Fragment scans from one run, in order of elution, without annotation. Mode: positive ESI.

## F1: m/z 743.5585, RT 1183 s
>40%: [184.0732]
10-40%: [86.0971, 125.0002]
<10%: [97.0714, 179.0954, 185.0766, 228.0077, 474.5076]

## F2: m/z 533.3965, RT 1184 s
>40%: [55.0187, 89.0061, 143.0160, 263.1640]
10-40%: [57.0708, 115.0214, 144.0190, 281.1742]
<10%: [56.0221, 73.0292, 179.1059, 222.0090, 235.1696, 248.1410, 263.1909, 527.1479]

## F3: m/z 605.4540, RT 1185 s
>40%: [55.0551, 67.0549, 69.0707, 71.0862, 81.0706, 83.0858, 95.0863, 137.0750]

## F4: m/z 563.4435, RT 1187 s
>40%: [57.0708, 69.0706, 209.1174, 262.2882, 518.4596]
10-40%: [95.0856, 109.1009, 180.2243]

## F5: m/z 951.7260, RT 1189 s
>40%: [69.0342, 75.8795, 146.9815, 167.1636, 191.7965, 408.0031, 472.2391, 507.1360]

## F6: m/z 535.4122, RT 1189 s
>40%: [94.0733, 214.7693, 364.2362, 368.1758, 437.0276, 506.1649]

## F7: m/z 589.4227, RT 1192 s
>40%: [71.3531]
10-40%: [97.7066]
<10%: [50.3209, 55.0554, 56.4045, 58.7210, 62.9393, 63.2386, 102.3715, 114.1704, 145.5507, 175.5830, 293.5055]

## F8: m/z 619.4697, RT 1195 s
>40%: [251.1247]
10-40%: [109.1013, 159.0026, 196.1418, 391.1296, 510.7744]

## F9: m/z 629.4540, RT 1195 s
>40%: [65.0631, 231.2504, 279.0697, 411.4005]

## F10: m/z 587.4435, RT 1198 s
>40%: [71.0869, 224.7569, 346.8738, 455.8979]

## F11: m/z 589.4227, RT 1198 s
>40%: [73.0291, 85.1018, 239.0493, 314.9496, 445.1411]

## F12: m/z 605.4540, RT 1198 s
>40%: [55.0549, 57.0707, 67.0548, 69.0706, 71.0864, 83.0862, 95.0859, 167.1828, 294.3489, 459.4424, 509.7248]
10-40%: [54.9451, 88.8831, 181.2228, 232.0897, 311.9382]

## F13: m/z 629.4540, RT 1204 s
>40%: [373.2822]
10-40%: [84.0463, 99.0445, 109.1018, 310.8655]

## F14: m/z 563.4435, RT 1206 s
>40%: [55.0552, 57.0706, 83.0863, 95.0862, 104.0174, 115.0919, 142.8676, 165.0922, 209.1176, 237.1116, 362.8500, 391.6530, 468.9664, 546.7582]

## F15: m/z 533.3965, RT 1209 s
>40%: [263.1637]
10-40%: [55.0188, 57.0703, 89.0062, 134.9853, 163.2120, 207.0970, 281.1753, 462.1541, 484.0359, 493.7139]

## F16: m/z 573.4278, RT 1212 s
>40%: [71.3758]
10-40%: [97.7028, 97.7093]
<10%: [52.5102, 61.4884, 62.2504, 63.5002, 65.7014, 212.7922]

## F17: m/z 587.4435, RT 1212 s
>40%: [57.0705, 126.9437, 338.9277, 518.0443]

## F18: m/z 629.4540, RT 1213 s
>40%: [62.9618, 211.1605, 252.7543, 280.9743]

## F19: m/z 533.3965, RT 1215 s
>40%: [55.0186, 57.0708, 89.0061, 143.0159, 263.1633]
10-40%: [65.0814, 144.0208, 229.2260]

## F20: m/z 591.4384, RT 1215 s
>40%: [57.0708, 67.0549, 69.0706, 71.0863, 81.0704, 83.0861, 95.0860, 240.9382, 279.8659, 393.1609]
10-40%: [64.0739, 161.1839, 261.2188, 322.1305, 495.1816, 550.5247]

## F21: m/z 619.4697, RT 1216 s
>40%: [68.0141, 85.9295, 329.8304, 330.8906]

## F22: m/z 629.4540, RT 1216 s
>40%: [71.3133]
10-40%: [71.3090, 97.7040, 97.7105]
<10%: [57.2930, 69.5887, 72.2127, 76.7812, 91.3465, 104.3211, 128.3993, 133.7751, 192.6969, 254.4934, 281.3216]

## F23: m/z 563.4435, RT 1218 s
>40%: [57.0707, 58.0442, 81.0705, 109.1016, 174.1597, 209.1170, 225.7798, 312.0843]

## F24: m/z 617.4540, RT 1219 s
>40%: [75.0448, 80.9103, 81.0700, 99.8617, 101.1167, 168.0180, 189.8092, 315.7927, 336.7013, 378.7243, 551.2206, 565.9661]

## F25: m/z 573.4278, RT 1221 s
>40%: [67.0655, 95.0858, 126.1377, 205.0834, 215.1817, 256.9327, 309.1957, 449.9915]

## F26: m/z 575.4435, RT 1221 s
>40%: [57.0705, 67.0549, 71.0862, 81.0169, 81.0703, 83.0861, 95.0862, 133.1011, 414.9670, 548.5153, 572.5776]

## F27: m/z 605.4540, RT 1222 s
>40%: [57.0706, 69.0706, 237.1094]
10-40%: [487.1693, 531.6930, 605.4605]

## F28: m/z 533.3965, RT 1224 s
>40%: [55.0188, 57.0706, 143.0159, 263.1628]
10-40%: [133.8454, 178.9634, 197.0715, 386.7679, 391.2529, 455.4261]

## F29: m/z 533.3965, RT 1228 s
>40%: [55.0188, 57.0707, 89.0060, 263.1638, 299.3230, 397.1953, 421.3350]
10-40%: [68.9947, 303.3273, 467.6587]

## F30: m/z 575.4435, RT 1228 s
>40%: [57.0706, 62.9706, 67.0549, 74.0221, 75.9296, 83.0860, 89.9291, 109.1016, 393.0140, 428.2396]

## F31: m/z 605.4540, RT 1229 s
>40%: [69.0706, 83.0863, 95.0861, 109.1013, 237.1096]
10-40%: [57.0705, 67.0550, 73.0291, 81.0706, 95.9445, 151.1476, 205.2052]

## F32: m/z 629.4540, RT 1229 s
>40%: [71.3130]
10-40%: [97.7023, 97.7087]
<10%: [54.2007, 54.4199, 57.1568, 67.7426, 78.0758, 100.6636, 109.3951, 112.4699, 136.4165, 193.6946, 475.3932]

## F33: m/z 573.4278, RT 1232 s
>40%: [113.8771, 174.0318, 210.2089, 299.0893]

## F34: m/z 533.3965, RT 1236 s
>40%: [55.0185, 73.0287, 263.1634, 433.1557]
10-40%: [281.1739, 372.0385]

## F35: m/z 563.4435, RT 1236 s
>40%: [57.0706, 69.0704, 80.8884, 83.0864, 111.8520, 195.0989, 209.1168, 260.0709, 282.6880]

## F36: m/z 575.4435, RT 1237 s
>40%: [57.0706, 67.0550, 69.0707, 81.0705, 83.0860, 95.0860, 109.1013, 329.2930, 561.8936]
10-40%: [109.9458, 218.9075, 300.8333, 506.7800, 531.4432]

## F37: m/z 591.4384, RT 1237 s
>40%: [57.0707, 69.0705, 71.0863, 74.0891, 81.0707, 89.0601, 132.9958, 186.1981, 195.8077, 285.1231]

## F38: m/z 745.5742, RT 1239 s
>40%: [184.0731]
10-40%: [86.0969, 124.9998]
<10%: [60.0816, 71.0736, 104.1073, 185.0768]

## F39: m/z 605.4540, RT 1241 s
>40%: [55.0552, 57.0708, 69.0708, 77.9775, 95.0863, 182.1523, 187.0779, 237.1109]
10-40%: [126.1222, 204.1181, 260.2633]

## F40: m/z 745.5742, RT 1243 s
>40%: [184.0731]
10-40%: [86.0970, 124.9999]
<10%: [60.0816, 69.0705, 71.0737, 104.1075, 185.0761, 227.8164]

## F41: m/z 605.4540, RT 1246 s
>40%: [57.0707, 69.0707, 71.0865, 81.0706, 150.8773, 155.8455, 237.1093]

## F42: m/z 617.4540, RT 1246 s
>40%: [82.0055, 95.0860, 202.9865, 207.0446, 299.1525]

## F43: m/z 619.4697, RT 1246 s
>40%: [54.9772, 247.1821, 371.8974, 414.3477]

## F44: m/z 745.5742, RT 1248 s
>40%: [184.0731]
10-40%: [86.0971, 124.9998]
<10%: [60.0816, 71.0265, 97.1016, 109.1022, 185.0761, 227.8086, 377.2294]

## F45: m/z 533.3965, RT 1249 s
>40%: [57.0708, 95.0857, 107.0494, 143.0164, 158.1015, 263.1643, 321.7015]

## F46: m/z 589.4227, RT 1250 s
>40%: [57.8931, 64.9186, 95.0857, 107.0866, 136.0128, 146.9142, 164.9202, 187.0472, 325.9897, 528.8054, 542.1686]

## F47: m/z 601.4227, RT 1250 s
>40%: [74.9480, 86.0552, 89.0602, 95.0863]

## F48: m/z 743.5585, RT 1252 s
>40%: [375.2137]
10-40%: [357.2029, 743.5547]
<10%: [57.0705, 67.0552, 69.0708, 81.0702, 105.0697, 107.0856, 109.1014, 135.1325, 154.0129, 223.1594, 227.8295, 606.5618]

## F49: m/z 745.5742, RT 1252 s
>40%: [184.0731]
10-40%: [86.0972, 125.0000, 377.2261]
<10%: [55.0552, 57.9551, 67.9533, 102.0559, 109.1007, 113.0750, 150.0835, 173.1624, 227.8175, 375.2154, 376.2157, 474.3311]

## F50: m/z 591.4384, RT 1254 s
>40%: [57.0705, 69.0706, 84.0647, 85.0125, 89.0606, 95.0865, 182.1007]

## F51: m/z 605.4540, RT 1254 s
>40%: [51.8984, 57.0706, 66.9304, 69.0706, 90.9012, 237.1106, 327.3091, 366.8556]

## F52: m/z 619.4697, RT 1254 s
>40%: [69.0704, 83.0862, 126.0742, 159.0387, 251.1242, 358.0455, 502.4179]

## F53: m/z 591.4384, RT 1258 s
>40%: [57.0709, 67.0549, 71.0865, 79.0547, 81.0706, 95.0860, 97.1017, 132.0099, 311.2708]

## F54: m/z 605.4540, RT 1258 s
>40%: [56.9695, 57.0708, 60.0018, 69.0705, 83.0860, 94.0831, 95.0865, 97.1016, 237.1086, 553.4013]

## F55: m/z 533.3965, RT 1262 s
>40%: [57.0708, 143.0158, 163.1116, 263.1632]
10-40%: [51.9557, 58.0175, 73.0290, 164.1152, 466.1167, 466.9984]

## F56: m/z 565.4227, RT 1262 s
>40%: [195.0989, 196.1024]
10-40%: [57.0707, 81.0708, 95.0856, 109.1011, 197.1035]
<10%: [55.0550, 63.9392, 65.9025, 402.2931, 448.0003]

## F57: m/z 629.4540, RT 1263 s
>40%: [90.0190, 90.0619, 116.0642, 361.3577, 623.4100]

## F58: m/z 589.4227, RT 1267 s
>40%: [71.3541]
10-40%: [97.7069]
<10%: [53.5235, 147.6089, 186.4700, 246.5493, 299.4834, 301.2376]

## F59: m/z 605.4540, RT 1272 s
>40%: [57.0707, 69.0707, 71.0859, 95.0859, 156.0994, 237.1096, 517.4590]

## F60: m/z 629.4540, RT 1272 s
>40%: [89.0600, 98.9587, 122.8419, 160.1706, 184.0564, 184.0738, 219.1546, 227.1987, 254.9957, 266.1608, 387.1273]

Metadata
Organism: Homo sapiens
Instrument: Q Exactive Plus
Study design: Blood plasma lipid extracts from lean non-diabetic, obese non-diabetic and obese type 2 diabetic individuals were profiled to identify and quantify oxidized complex lipids (epilipidome). The design compares three phenotype groups with about 50 individuals each.
Material: blood plasma
Extract: MTBE/methanol
Study: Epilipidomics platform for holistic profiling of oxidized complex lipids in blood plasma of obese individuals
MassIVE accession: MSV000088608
